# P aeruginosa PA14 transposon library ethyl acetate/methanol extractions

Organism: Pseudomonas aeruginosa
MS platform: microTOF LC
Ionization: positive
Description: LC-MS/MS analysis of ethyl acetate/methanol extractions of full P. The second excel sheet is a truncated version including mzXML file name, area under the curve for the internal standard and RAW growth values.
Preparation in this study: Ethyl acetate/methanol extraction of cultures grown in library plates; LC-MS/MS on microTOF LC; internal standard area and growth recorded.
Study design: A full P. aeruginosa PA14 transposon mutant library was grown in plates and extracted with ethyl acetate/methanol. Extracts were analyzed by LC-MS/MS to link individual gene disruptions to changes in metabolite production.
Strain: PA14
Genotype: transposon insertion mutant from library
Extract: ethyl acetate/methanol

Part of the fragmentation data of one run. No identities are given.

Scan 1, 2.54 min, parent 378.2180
ProductMz: 70.070,86.103,87.104,115.055,125.074,150.058,153.064,157.060,167.084,168.091,175.073,183.151,184.107,185.111,193.060,195.079,203.069,211.067,212.104,213.096,215.143,228.132,229.157,230.166,239.142,262.162,263.157,264.132,267.141,288.115,300.120,308.176,309.147,316.138,326.173,343.196
rel. int.: 0.407,0.261,0.091,0.080,0.082,0.077,0.089,0.180,0.754,0.114,0.321,0.302,0.402,0.148,0.082,0.209,0.405,0.080,0.677,0.143,0.075,0.077,1.000,0.166,0.082,0.111,0.168,0.148,0.332,0.075,0.075,0.100,0.370,0.080,0.111,0.089

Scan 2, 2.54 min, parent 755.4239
ProductMz: 86.099,167.085,184.111,195.078,203.067,212.104,213.107,229.156,230.159,309.153,310.150,316.151,325.184,326.178,343.196,413.206,423.225,440.253,441.254,442.254,482.225,510.228,511.221,527.245,528.252,625.288
rel. int.: 0.047,0.081,0.080,0.039,0.030,0.611,0.062,1.000,0.124,0.072,0.024,0.075,0.041,0.039,0.040,0.046,0.049,0.685,0.120,0.021,0.044,0.037,0.024,0.042,0.032,0.021

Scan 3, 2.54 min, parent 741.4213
ProductMz: 86.096,120.089,155.082,183.150,197.128,217.134,230.117,231.114,244.124,245.132,252.137,268.168,284.138,285.197,302.144,337.228,338.234,365.218,366.220,372.205,377.173,387.248,399.204,415.218,439.296,440.250,441.256,484.298,486.288,497.274,512.289,513.292,577.313,581.327,594.332,595.326
rel. int.: 0.062,0.065,0.523,0.336,0.088,0.202,1.000,0.092,0.065,0.108,0.209,0.068,0.075,0.084,0.091,0.585,0.062,0.454,0.079,0.069,0.073,0.076,0.109,0.120,0.085,0.158,0.062,0.363,0.071,0.143,0.699,0.114,0.061,0.078,0.177,0.065

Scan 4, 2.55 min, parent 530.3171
ProductMz: 70.069,120.085,127.088,138.081,155.084,156.083,183.153,185.093,205.100,215.143,217.135,229.157,230.158,240.137,245.128,246.126,252.136,256.150,269.154,274.112,284.114,286.180,293.120,302.147,326.201,337.231,349.102,356.693,357.115,365.231,366.230,367.133,367.732,382.147,383.229,397.169
rel. int.: 0.107,0.068,0.250,0.034,0.185,0.052,0.034,0.034,0.037,0.049,0.093,1.000,0.107,0.034,0.116,0.040,0.067,0.035,0.056,0.035,0.073,0.076,0.044,0.079,0.038,0.039,0.038,0.037,0.037,0.039,0.036,0.047,0.058,0.034,0.201,0.060

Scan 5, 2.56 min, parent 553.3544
ProductMz: 70.070,86.101,134.095,136.073,151.091,167.081,181.075,184.167,195.102,200.143,201.139,211.145,212.111,213.130,222.136,228.139,229.155,230.160,244.128,263.144,288.208,296.765,326.205,327.210,333.210,343.196,344.189,345.183,346.131,354.158,360.203,364.719,385.181,405.212,440.248,441.244
rel. int.: 0.084,0.123,0.053,0.060,0.053,0.047,0.051,0.056,0.054,0.161,0.068,0.142,0.135,0.060,0.060,0.075,0.678,0.067,0.053,0.061,0.056,0.068,1.000,0.145,0.061,0.082,0.128,0.084,0.054,0.051,0.058,0.054,0.058,0.054,0.049,0.051

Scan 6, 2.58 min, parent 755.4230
ProductMz: 86.097,167.084,184.109,203.067,212.105,213.105,214.107,229.156,230.159,264.139,288.150,292.128,309.144,316.150,317.154,326.182,340.156,343.201,351.133,354.163,377.217,397.140,413.201,422.243,424.230,440.252,441.259,442.253,482.221,483.217,510.220,527.241,561.278
rel. int.: 0.062,0.080,0.140,0.059,0.646,0.099,0.023,1.000,0.128,0.032,0.034,0.050,0.107,0.043,0.036,0.064,0.020,0.053,0.036,0.050,0.022,0.037,0.065,0.039,0.028,0.569,0.118,0.054,0.022,0.034,0.027,0.061,0.022

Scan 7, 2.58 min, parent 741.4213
ProductMz: 120.082,155.085,183.151,188.141,211.138,212.108,213.092,214.097,217.135,229.157,230.115,231.114,232.125,240.180,245.131,252.138,263.133,284.140,285.194,302.157,337.227,338.234,365.224,366.229,387.231,399.195,440.253,484.294,485.295,486.291,497.254,512.286,513.285,514.279,594.338,595.317
rel. int.: 0.170,0.327,0.315,0.103,0.081,0.085,0.190,0.103,0.255,0.093,0.790,0.162,0.105,0.133,0.190,0.386,0.099,0.097,0.105,0.150,0.671,0.230,0.390,0.103,0.091,0.097,0.109,0.473,0.301,0.162,0.081,1.000,0.352,0.087,0.139,0.083

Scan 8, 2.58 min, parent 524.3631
ProductMz: 70.069,86.100,116.071,136.071,169.134,170.138,173.085,183.153,185.164,195.111,197.130,198.137,199.142,211.147,213.158,215.141,216.144,217.133,229.161,245.121,263.143,272.142,281.139,286.846,296.194,308.182,310.216,311.216,312.191,326.212,339.240,351.691,369.200,381.300,382.289,411.174
rel. int.: 0.062,0.044,0.077,0.035,0.931,0.148,0.029,0.031,0.392,0.034,1.000,0.083,0.032,0.092,0.205,0.165,0.051,0.035,0.125,0.055,0.033,0.032,0.033,0.033,0.065,0.033,0.239,0.085,0.184,0.059,0.029,0.051,0.047,0.035,0.032,0.038

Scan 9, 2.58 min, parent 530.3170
ProductMz: 70.066,87.044,110.075,127.090,155.084,169.137,183.147,193.077,205.100,213.081,215.124,217.139,218.142,224.135,225.100,229.155,230.160,231.164,241.175,245.138,260.205,275.052,283.191,284.146,285.090,286.173,313.204,376.140,376.239,376.684,383.233,384.232,388.176,392.319,398.224,476.276
rel. int.: 0.026,0.026,0.026,0.129,0.280,0.038,0.033,0.032,0.041,0.030,0.029,0.077,0.033,0.029,0.036,1.000,0.198,0.029,0.035,0.037,0.031,0.029,0.027,0.074,0.029,0.182,0.030,0.031,0.028,0.030,0.196,0.048,0.028,0.061,0.029,0.033

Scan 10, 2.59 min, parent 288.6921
ProductMz: 70.066,95.064,107.060,110.073,111.077,114.127,116.072,122.074,154.090,158.062,178.134,184.080,199.102,202.086,204.125,206.130,209.155,223.157,228.180,230.061,233.144,250.065,251.149,251.896,252.146,258.081,270.186,272.111,286.134
rel. int.: 0.080,0.058,0.068,0.892,0.092,0.058,0.298,0.086,0.108,0.074,0.972,0.068,0.077,0.065,0.098,0.166,0.080,1.000,0.092,0.065,0.126,0.068,0.203,0.055,0.092,0.065,0.086,0.065,0.092

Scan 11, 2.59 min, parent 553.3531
ProductMz: 70.073,139.101,140.140,141.115,150.058,155.118,171.112,183.150,184.144,185.111,194.124,200.141,205.109,211.139,212.103,213.120,215.130,228.137,229.157,230.156,292.195,305.124,309.148,321.162,326.208,327.213,340.180,343.279,344.186,359.189,360.193,361.658,375.226,428.108,439.180,441.247
rel. int.: 0.037,0.033,0.043,0.062,0.035,0.040,0.038,0.122,0.046,0.033,0.035,0.277,0.037,0.063,0.066,0.056,0.033,0.051,0.549,0.093,0.034,0.034,0.053,0.043,1.000,0.257,0.037,0.047,0.054,0.034,0.040,0.044,0.034,0.035,0.053,0.037

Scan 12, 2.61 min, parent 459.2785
ProductMz: 70.068,72.081,98.062,99.064,120.082,124.117,126.058,142.139,153.147,165.055,166.091,167.100,169.135,170.137,175.095,184.080,188.080,190.131,195.119,197.132,217.128,251.140,252.132,257.089,263.140,264.147,265.142,266.151,294.201,345.135,360.194,361.192,362.200,364.222,438.217,456.177
rel. int.: 0.151,0.039,0.099,0.031,0.039,0.029,0.066,0.028,0.041,0.035,0.042,0.030,0.337,0.068,0.029,0.039,0.036,0.031,0.094,0.161,0.041,0.052,0.039,0.030,1.000,0.202,0.059,0.033,0.029,0.038,0.975,0.116,0.043,0.128,0.030,0.030

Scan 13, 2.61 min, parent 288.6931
ProductMz: 70.066,83.059,86.084,93.049,95.057,110.074,113.077,116.071,123.118,138.065,142.086,150.113,151.130,161.078,165.096,178.135,179.141,181.106,183.052,190.131,194.115,200.101,203.097,206.130,214.087,223.051,223.158,224.159,225.146,233.146,251.155,252.166,256.078,278.084,282.116,286.177
rel. int.: 0.132,0.128,0.048,0.116,0.069,0.872,0.069,0.193,0.074,0.061,0.063,0.048,0.063,0.071,0.059,1.000,0.059,0.042,0.061,0.042,0.059,0.042,0.067,0.118,0.063,0.078,0.977,0.143,0.053,0.048,0.618,0.053,0.061,0.053,0.078,0.042

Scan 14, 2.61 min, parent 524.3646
ProductMz: 72.081,86.095,116.070,120.083,151.075,152.072,166.088,169.133,171.145,185.165,186.170,197.131,211.151,213.160,215.139,216.150,219.115,229.150,233.130,244.134,245.011,245.137,261.114,269.060,295.153,310.211,312.196,318.165,339.076,343.184,360.193,402.202,405.173,424.187,435.233,438.150
rel. int.: 0.091,0.129,0.091,0.243,0.111,0.091,0.103,0.909,0.088,0.709,0.179,1.000,0.170,0.493,0.273,0.091,0.123,0.208,0.100,0.103,0.103,0.106,0.085,0.109,0.138,0.472,0.334,0.082,0.085,0.097,0.141,0.103,0.088,0.100,0.091,0.114

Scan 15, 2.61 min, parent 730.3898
ProductMz: 70.068,115.085,129.104,130.088,147.117,167.078,215.090,217.137,218.137,226.158,227.153,243.081,244.168,245.168,257.095,340.133,391.236,459.210,460.207,487.192,488.285,489.290
rel. int.: 0.032,0.029,0.027,0.044,0.070,0.047,0.026,0.202,0.029,0.169,0.035,0.043,1.000,0.154,0.026,0.173,0.060,0.068,0.020,0.024,0.134,0.083

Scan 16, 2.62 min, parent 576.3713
ProductMz: 86.101,110.073,116.071,120.082,138.065,169.092,178.134,183.151,184.149,197.128,206.127,211.146,212.151,213.122,216.097,223.157,225.153,227.114,228.816,229.155,231.116,234.125,251.151,252.154,266.182,289.063,315.148,319.189,324.219,326.207,327.212,337.165,339.181,433.287,439.290,467.346
rel. int.: 0.052,0.214,0.060,0.054,0.049,0.049,0.392,0.286,0.056,0.078,0.106,0.456,0.052,0.057,0.056,1.000,0.067,0.051,0.072,0.199,0.056,0.052,0.696,0.088,0.069,0.064,0.056,0.054,0.065,0.250,0.101,0.051,0.064,0.087,0.109,0.052

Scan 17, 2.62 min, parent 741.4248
ProductMz: 155.082,183.146,188.144,205.091,211.146,215.139,217.135,219.085,230.115,231.108,240.176,252.145,293.152,302.159,326.209,327.210,329.161,337.220,338.229,365.215,366.229,370.144,371.211,373.450,387.279,424.174,484.296,485.298,494.290,497.275,512.286,513.291,513.721,553.198,594.326,604.288
rel. int.: 0.351,0.584,0.125,0.133,0.373,0.136,0.599,0.125,1.000,0.168,0.355,0.258,0.125,0.172,0.265,0.194,0.147,0.581,0.419,0.376,0.219,0.133,0.133,0.151,0.158,0.136,0.545,0.283,0.190,0.176,0.670,0.405,0.125,0.186,0.509,0.172

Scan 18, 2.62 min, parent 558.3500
ProductMz: 86.095,98.058,126.056,136.073,144.084,150.058,159.091,167.085,169.128,171.150,172.156,183.096,183.156,195.118,197.128,199.147,202.099,204.052,213.096,227.103,229.157,230.152,247.120,256.139,263.141,264.142,326.205,327.212,328.196,330.898,335.167,344.187,360.192,361.200,362.202,364.077
rel. int.: 0.037,0.067,0.096,0.045,0.037,0.037,0.032,0.032,0.040,0.141,0.035,0.033,0.033,0.083,0.047,0.058,0.043,0.033,0.083,0.040,0.069,0.047,0.095,0.042,0.851,0.173,0.051,0.052,0.033,0.049,0.036,0.118,1.000,0.156,0.054,0.035

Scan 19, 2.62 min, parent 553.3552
ProductMz: 148.074,156.083,167.117,169.100,183.116,200.146,201.131,202.126,208.096,211.151,213.119,225.071,229.156,230.154,233.126,235.093,263.147,272.153,276.121,292.236,295.208,302.136,307.187,309.144,326.204,327.211,341.156,344.183,360.186,393.304,405.198,425.790,439.191,457.260,536.505,540.484
rel. int.: 0.056,0.050,0.044,0.043,0.096,0.164,0.063,0.050,0.046,0.101,0.103,0.050,1.000,0.162,0.050,0.058,0.063,0.060,0.056,0.055,0.046,0.058,0.058,0.070,0.882,0.238,0.055,0.162,0.115,0.048,0.106,0.051,0.123,0.046,0.046,0.072

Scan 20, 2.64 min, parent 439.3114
ProductMz: 70.069,86.100,98.064,116.073,126.059,183.152,184.154,211.148,212.149,229.158,230.163,324.229,326.209
rel. int.: 0.086,0.144,0.049,0.192,0.032,0.893,0.082,1.000,0.109,0.303,0.029,0.072,0.138

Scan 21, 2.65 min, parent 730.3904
ProductMz: 70.068,84.084,129.102,130.087,147.115,167.085,217.135,218.139,226.157,229.152,244.169,245.169,246.170,340.136,341.133,391.241,459.210,460.214,487.200,488.287,489.291
rel. int.: 0.041,0.030,0.049,0.021,0.137,0.078,0.173,0.049,0.198,0.027,1.000,0.198,0.026,0.208,0.043,0.046,0.079,0.028,0.037,0.129,0.070

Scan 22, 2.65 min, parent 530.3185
ProductMz: 70.070,86.102,120.083,127.091,155.083,183.149,201.123,217.134,218.138,229.157,230.159,240.165,245.128,252.130,284.141,286.180,287.181,302.151,303.157,337.231,338.236,376.224,383.234,384.236,393.217,417.212,512.291
rel. int.: 0.038,0.025,0.077,0.171,0.471,0.104,0.031,0.161,0.027,1.000,0.137,0.025,0.113,0.036,0.061,0.255,0.027,0.090,0.023,0.021,0.023,0.020,0.283,0.079,0.027,0.025,0.036

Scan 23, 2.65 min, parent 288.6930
ProductMz: 70.067,81.050,86.098,93.049,95.064,110.073,111.073,112.076,116.071,123.060,136.088,137.109,153.103,160.074,161.116,165.137,172.081,176.117,178.135,179.137,195.129,197.110,203.206,206.126,211.132,212.152,223.157,224.163,233.137,234.126,235.165,249.109,251.153,252.153,253.159,274.207
rel. int.: 0.124,0.031,0.066,0.080,0.120,1.000,0.031,0.040,0.176,0.040,0.032,0.027,0.026,0.024,0.026,0.028,0.034,0.042,0.758,0.106,0.040,0.030,0.028,0.053,0.044,0.029,0.703,0.159,0.069,0.034,0.030,0.043,0.271,0.042,0.037,0.030

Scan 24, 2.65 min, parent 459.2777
ProductMz: 70.067,72.087,98.064,119.079,137.064,138.066,139.094,147.122,154.138,167.067,168.115,169.134,176.024,195.116,197.129,198.132,213.130,215.134,216.144,217.138,219.087,229.159,251.129,263.141,264.147,274.091,295.153,318.216,331.026,360.195,361.198,364.234,395.190,400.147,417.259,437.310
rel. int.: 0.146,0.038,0.026,0.033,0.045,0.029,0.032,0.029,0.026,0.029,0.030,0.146,0.026,0.046,0.224,0.026,0.029,0.060,0.026,0.050,0.029,0.031,0.056,1.000,0.166,0.031,0.032,0.028,0.027,0.636,0.042,0.052,0.036,0.028,0.028,0.034

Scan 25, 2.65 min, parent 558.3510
ProductMz: 126.056,166.091,167.119,171.151,195.112,199.148,213.119,226.129,229.153,231.165,263.142,264.146,265.151,266.130,326.214,328.224,360.196,361.197,362.207
rel. int.: 0.037,0.021,0.031,0.072,0.034,0.060,0.044,0.021,0.028,0.025,0.958,0.189,0.025,0.020,0.035,0.022,1.000,0.201,0.028

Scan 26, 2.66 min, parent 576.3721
ProductMz: 70.072,93.875,110.073,111.076,116.072,138.073,178.137,183.152,184.154,196.154,211.148,212.145,221.102,223.158,224.159,229.160,234.120,235.149,237.212,251.154,281.100,284.079,297.114,316.088,326.212,327.207,345.183,349.184,363.236,365.170,377.192,439.304,455.232,461.293,462.295,559.325
rel. int.: 0.065,0.034,0.307,0.066,0.114,0.033,0.160,0.550,0.052,0.038,0.851,0.092,0.032,0.833,0.116,0.106,0.039,0.043,0.032,1.000,0.033,0.041,0.052,0.039,0.315,0.049,0.035,0.050,0.036,0.041,0.034,0.053,0.035,0.092,0.086,0.037

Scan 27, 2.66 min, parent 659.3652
ProductMz: 70.065,84.085,120.082,141.104,155.081,169.100,170.101,183.119,199.109,200.111,217.136,218.145,227.105,228.108,229.122,230.120,245.127,246.133,247.132,255.117,298.157,316.172,317.170,326.182,344.184,345.188,346.188,374.169,375.172,397.207,413.219,491.253,492.247,542.260,589.307,599.961
rel. int.: 0.028,0.030,0.098,0.133,0.025,0.387,0.034,0.040,0.254,0.048,0.148,0.024,0.533,0.062,0.150,0.030,0.084,0.036,0.152,0.025,0.081,0.096,0.058,0.038,1.000,0.170,0.060,0.031,0.026,0.027,0.056,0.092,0.033,0.078,0.034,0.025

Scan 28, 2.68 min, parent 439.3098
ProductMz: 70.068,71.071,86.098,98.061,116.073,183.151,184.154,211.146,212.149,229.157,230.163,255.168,324.234,326.210,327.215
rel. int.: 0.091,0.023,0.091,0.043,0.201,0.861,0.088,1.000,0.081,0.362,0.040,0.042,0.063,0.156,0.021

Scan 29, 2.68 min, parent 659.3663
ProductMz: 120.083,141.105,169.098,170.102,183.116,199.111,217.137,218.140,227.105,228.106,229.119,245.125,247.129,298.154,316.168,326.176,344.185,345.187,346.185,374.172,413.221,491.254,492.256,542.263,588.308
rel. int.: 0.091,0.153,0.260,0.036,0.047,0.210,0.059,0.021,0.371,0.053,0.145,0.079,0.057,0.043,0.107,0.040,1.000,0.192,0.027,0.043,0.051,0.095,0.021,0.031,0.036

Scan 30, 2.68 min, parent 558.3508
ProductMz: 171.151,195.114,199.144,229.156,263.141,264.144,360.194,361.195,362.193
rel. int.: 0.053,0.043,0.023,0.022,0.856,0.076,1.000,0.205,0.024

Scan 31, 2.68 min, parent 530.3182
ProductMz: 70.068,120.084,121.092,127.089,155.084,183.154,217.133,229.156,230.156,240.175,245.133,269.154,270.150,274.158,284.139,286.178,287.178,302.150,313.193,365.220,383.230,384.237,417.213,512.288
rel. int.: 0.058,0.051,0.026,0.142,0.263,0.052,0.114,1.000,0.126,0.024,0.058,0.026,0.048,0.023,0.049,0.260,0.027,0.040,0.021,0.047,0.153,0.069,0.029,0.026

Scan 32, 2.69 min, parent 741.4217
ProductMz: 70.068,120.084,155.082,183.152,188.144,211.144,212.110,213.083,217.136,218.136,230.116,231.123,232.109,240.171,245.130,252.139,263.139,268.163,269.162,284.143,285.192,302.152,337.226,338.227,358.200,365.223,366.223,371.213,399.207,484.294,485.290,512.286,513.290,594.326,595.325,609.334
rel. int.: 0.067,0.085,0.712,0.199,0.122,0.072,0.060,0.105,0.270,0.071,1.000,0.076,0.050,0.117,0.239,0.206,0.057,0.072,0.111,0.070,0.075,0.238,0.724,0.110,0.049,0.403,0.165,0.094,0.106,0.610,0.141,0.869,0.226,0.254,0.054,0.057

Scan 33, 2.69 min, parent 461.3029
ProductMz: 102.055,128.111,138.046,139.041,157.104,169.142,176.083,181.135,195.111,197.130,199.099,203.111,205.100,212.152,223.154,226.132,235.126,240.167,245.141,251.135,263.143,264.143,265.150,292.150,294.191,304.039,307.210,318.217,320.169,348.198,350.211,360.191,361.202,364.226,421.148,452.231
rel. int.: 0.096,0.073,0.103,0.083,0.083,0.169,0.106,0.080,0.073,0.189,0.093,0.090,0.076,0.100,0.083,0.076,0.106,0.116,0.086,0.123,1.000,0.193,0.116,0.076,0.100,0.130,0.086,0.130,0.106,0.096,0.083,0.402,0.136,0.179,0.083,0.100

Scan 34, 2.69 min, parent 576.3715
ProductMz: 70.070,95.058,110.072,116.075,117.077,122.074,139.063,142.094,144.023,169.100,178.137,183.150,184.072,201.125,206.129,211.147,212.151,213.130,215.137,223.158,224.160,226.115,227.102,229.158,230.163,241.146,251.154,252.149,286.178,295.121,326.208,327.227,344.193,440.300,461.286,462.284
rel. int.: 0.060,0.035,0.137,0.082,0.050,0.049,0.028,0.035,0.028,0.034,0.197,0.428,0.042,0.028,0.066,0.658,0.148,0.045,0.032,0.690,0.135,0.033,0.030,0.148,0.030,0.028,1.000,0.041,0.033,0.029,0.245,0.034,0.035,0.031,0.103,0.049

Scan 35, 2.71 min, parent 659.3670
ProductMz: 70.068,120.084,141.103,169.098,170.106,183.119,199.109,200.108,217.137,227.104,228.110,229.120,245.124,247.131,288.170,298.157,316.168,317.171,326.173,344.185,345.187,346.186,374.170,392.172,413.219,491.251,492.255,542.258,588.302
rel. int.: 0.031,0.121,0.160,0.347,0.040,0.028,0.292,0.026,0.112,0.414,0.056,0.140,0.109,0.051,0.026,0.094,0.106,0.026,0.068,1.000,0.153,0.028,0.024,0.022,0.034,0.155,0.030,0.022,0.042

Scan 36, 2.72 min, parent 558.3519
ProductMz: 70.066,126.057,166.090,167.120,171.152,195.113,199.144,263.141,264.145,360.194,361.195,362.201
rel. int.: 0.044,0.041,0.027,0.025,0.066,0.044,0.040,0.863,0.121,1.000,0.136,0.028

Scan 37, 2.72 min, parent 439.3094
ProductMz: 70.069,86.098,98.058,116.073,123.125,126.056,137.071,167.158,183.151,184.154,195.114,197.128,211.145,212.148,213.159,226.150,229.155,230.162,254.093,255.173,259.116,263.826,277.107,278.113,279.137,300.179,324.236,326.210,327.207,328.202,342.241,356.128,361.234,382.159,389.208,390.234
rel. int.: 0.072,0.148,0.033,0.216,0.027,0.051,0.028,0.050,1.000,0.085,0.039,0.035,0.931,0.198,0.031,0.077,0.719,0.067,0.031,0.092,0.029,0.033,0.030,0.037,0.055,0.028,0.081,0.446,0.050,0.026,0.046,0.027,0.027,0.034,0.030,0.027

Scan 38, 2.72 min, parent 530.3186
ProductMz: 70.069,120.083,127.087,144.857,155.084,217.137,229.157,230.160,245.132,246.120,252.141,269.157,274.160,284.141,286.180,302.151,371.210,376.214,383.231,384.240,393.220,484.299
rel. int.: 0.050,0.064,0.116,0.021,0.238,0.111,1.000,0.092,0.053,0.021,0.033,0.021,0.027,0.046,0.171,0.071,0.025,0.022,0.098,0.030,0.020,0.021

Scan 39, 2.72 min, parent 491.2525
ProductMz: 70.066,72.081,104.055,116.080,120.083,136.081,137.071,141.108,181.096,182.105,201.106,202.096,204.152,217.137,218.135,227.113,229.103,230.098,237.075,240.097,245.131,247.067,263.138,264.139,267.139,274.154,283.102,300.156,328.171,330.168,358.175,376.171,377.172,378.178,401.180,488.314
rel. int.: 0.095,0.095,0.280,0.079,0.526,0.123,0.082,0.115,0.203,0.131,0.267,0.110,0.077,1.000,0.110,0.115,0.623,0.090,0.079,0.077,0.651,0.077,0.513,0.100,0.103,0.079,0.082,0.085,0.133,0.174,0.187,0.877,0.244,0.133,0.118,0.085

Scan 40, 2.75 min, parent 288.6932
ProductMz: 70.066,80.049,86.098,93.046,95.064,107.060,110.072,111.073,113.111,116.071,117.077,122.068,131.013,136.080,138.065,149.103,150.074,151.106,178.134,179.142,181.113,183.152,193.139,201.112,206.129,211.147,223.157,224.160,226.114,232.125,233.141,246.139,249.138,251.152,253.142,271.186
rel. int.: 0.215,0.023,0.082,0.072,0.059,0.025,1.000,0.130,0.025,0.337,0.060,0.039,0.025,0.048,0.038,0.035,0.023,0.023,0.880,0.046,0.062,0.026,0.024,0.023,0.097,0.042,0.751,0.078,0.025,0.025,0.039,0.025,0.024,0.163,0.025,0.032
